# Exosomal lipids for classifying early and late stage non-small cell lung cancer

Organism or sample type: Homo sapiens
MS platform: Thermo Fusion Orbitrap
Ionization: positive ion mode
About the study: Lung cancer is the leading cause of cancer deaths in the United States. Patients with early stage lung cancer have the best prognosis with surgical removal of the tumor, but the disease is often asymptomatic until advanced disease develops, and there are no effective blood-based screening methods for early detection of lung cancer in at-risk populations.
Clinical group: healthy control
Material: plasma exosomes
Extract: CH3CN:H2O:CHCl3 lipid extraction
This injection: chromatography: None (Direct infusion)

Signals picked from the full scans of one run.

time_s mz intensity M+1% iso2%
117 309.206 8.7e4 - -
117 233.154 8.6e4 - -
117 225.148 8.5e4 - -
117 332.316 8.5e4 - -
117 217.084 8.3e4 - -
117 345.231 8.3e4 - -
117 203.143 8.2e4 - -
117 428.249 8.0e4 - -
117 279.195 7.8e4 - -
117 220.182 7.7e4 - -
117 328.248 7.6e4 - -
117 269.175 7.6e4 - -
117 247.169 7.5e4 - -
117 300.290 7.4e4 - -
117 281.175 7.4e4 - -
117 253.143 7.3e4 - -
117 263.164 7.2e4 - -
117 295.190 7.1e4 - -
117 189.164 7.0e4 - -
117 384.311 6.9e4 - -
117 315.309 6.7e4 - -
117 207.138 6.3e4 - -
117 258.170 6.2e4 - -
117 302.269 6.2e4 - -
117 223.096 6.2e4 - -
117 1000.788 6.0e4 - -
117 237.185 5.6e4 - -
117 459.416 5.6e4 - -
117 472.902 5.6e4 - -
117 583.879 5.4e4 - -
117 317.209 5.3e4 - -
117 823.758 5.2e4 - -
117 163.112 5.2e4 - -
117 251.201 5.0e4 - -
117 201.089 4.9e4 - -
117 305.172 4.9e4 - -
117 759.588 4.8e4 - -
117 203.107 4.7e4 - -
117 641.149 4.6e4 - -
117 352.321 4.5e4 - -
117 844.739 4.3e4 - -
117 301.205 4.2e4 - -
123 209.117 4.7e5 - -
123 265.180 1.8e5 - -
123 253.180 1.4e5 - -
123 206.175 1.3e5 - -
123 311.222 1.0e5 - -
123 676.864 7.3e4 - -
123 309.242 7.1e4 - -
123 564.499 7.0e4 - -
123 297.170 6.9e4 - -
123 197.117 6.8e4 - -
123 255.123 6.5e4 - -
123 569.454 6.4e4 - -
123 180.138 6.3e4 - -
123 223.169 6.0e4 - -
123 346.295 6.0e4 - -
123 227.128 5.5e4 - -
123 1214.067 4.7e4 - -
139 200.062 1.9e3 - -
139 202.082 1.0e3 - -
139 192.093 7.8e2 - -
145 201.070 2.3e3 - -
145 202.074 1.0e3 - -
145 214.065 9.0e2 - -
151 202.078 6.1e5 0 -
151 215.073 1.8e3 - -
151 190.073 8.0e2 - -
151 218.073 3.7e2 - -
151 201.645 3.4e2 - -
174 850.786 2.0e5 - -
174 685.415 1.1e5 - -
174 897.731 6.1e4 - -
174 924.750 4.8e4 - -
174 919.715 4.3e4 - -
174 371.147 3.8e4 - -
174 548.828 3.3e4 - -
174 386.326 2.6e4 - -
180 921.731 8.0e4 75 -
180 376.298 6.8e4 - -
180 895.715 6.6e4 73 -
180 687.548 5.8e4 - -
180 505.174 3.1e4 - -
185 651.866 6.7e4 - -
185 614.819 5.0e4 - -
185 629.862 4.3e4 - -
185 682.806 4.1e4 - -
185 242.284 2.7e4 - -
185 871.758 2.6e4 - -
190 672.832 3.5e4 - -
190 936.807 3.0e4 - -
196 210.170 6.0e4 - -
196 670.444 4.5e4 - -
196 898.734 3.6e4 - -
196 296.295 3.6e4 - -
196 379.916 2.6e4 - -
201 686.418 4.7e4 - -
201 476.199 4.1e4 - -
201 831.805 3.4e4 - -
201 358.308 3.4e4 - -
201 554.463 3.3e4 - -
201 900.792 3.3e4 - -
201 987.914 3.2e4 - -
207 647.459 1.2e6 44 10
207 770.851 1.9e5 - -
207 932.864 1.2e5 - -
207 828.810 6.6e4 - -
207 270.978 6.4e4 - -
207 668.870 6.3e4 - -
207 288.922 5.5e4 - -
207 703.867 5.1e4 - -
207 737.167 5.0e4 - -
207 694.832 4.9e4 - -
207 546.831 4.9e4 - -
207 598.848 4.5e4 - -
207 777.123 4.4e4 - -
207 600.882 4.3e4 - -
207 616.816 4.1e4 - -
207 610.915 4.0e4 - -
207 468.870 4.0e4 - -
207 744.852 3.9e4 - -
207 666.836 3.7e4 - -
207 762.819 3.5e4 - -
207 736.857 3.5e4 - -
207 427.378 3.4e4 - -
207 337.308 2.9e4 - -
207 618.830 2.9e4 - -
207 625.236 2.9e4 - -
207 927.820 2.8e4 - -
212 900.802 1.2e6 - -
212 786.601 6.2e5 - -
212 906.760 3.0e5 - -
212 850.786 2.4e5 - -
212 904.745 1.1e5 - -
212 1213.758 8.3e4 - -
212 934.879 7.4e4 - -
212 280.162 5.4e4 - -
212 701.410 5.2e4 - -
212 962.911 4.7e4 - -
212 673.581 4.4e4 - -
212 444.405 4.3e4 - -
212 834.601 4.2e4 - -
212 599.390 4.2e4 - -
212 937.819 4.1e4 - -
212 696.577 3.6e4 - -
212 496.340 3.5e4 - -
212 957.867 3.1e4 - -
212 787.669 2.7e4 - -
217 235.206 2.4e5 16 -
217 692.835 2.0e5 - -
217 391.284 1.2e5 - -
217 304.248 8.8e4 - -
217 199.169 7.3e4 - -
217 573.161 6.6e4 - -
217 604.845 5.5e4 - -
217 719.854 5.1e4 - -
217 669.180 5.0e4 - -
217 404.914 4.7e4 - -
217 528.912 4.7e4 - -
217 530.861 4.5e4 - -
217 533.205 4.3e4 - -
217 204.084 4.2e4 - -
217 436.870 4.2e4 - -
217 697.849 4.0e4 - -
217 906.826 4.0e4 - -
217 843.583 4.0e4 - -
217 227.955 3.8e4 - -
217 336.927 3.5e4 - -
217 664.887 3.5e4 - -
217 368.883 3.5e4 - -
217 218.920 3.4e4 - -
217 354.895 3.3e4 - -
217 389.127 2.8e4 - -
217 185.117 2.7e4 - -
223 696.847 4.9e4 - -
223 474.940 4.9e4 - -
223 640.833 4.3e4 - -
223 505.174 4.0e4 - -
223 542.927 3.8e4 - -
223 551.381 3.3e4 - -
223 397.230 3.1e4 - -
223 764.834 2.8e4 - -
228 909.779 7.9e4 - -
233 372.101 1.4e5 - -
233 669.441 9.2e4 - -
233 173.450 8.1e4 - -
239 908.776 2.7e5 36 -
239 448.350 3.4e4 - -
239 204.093 3.0e4 - -
244 882.760 2.4e5 27 -
244 932.864 1.5e5 - -
244 610.184 1.4e5 43 -
244 1194.818 1.3e5 - -
244 801.553 1.3e5 - -
244 853.726 1.0e5 - -
244 691.622 7.7e4 - -
244 922.786 6.5e4 - -
244 934.878 6.1e4 - -
244 686.200 4.9e4 - -
244 269.267 4.2e4 - -
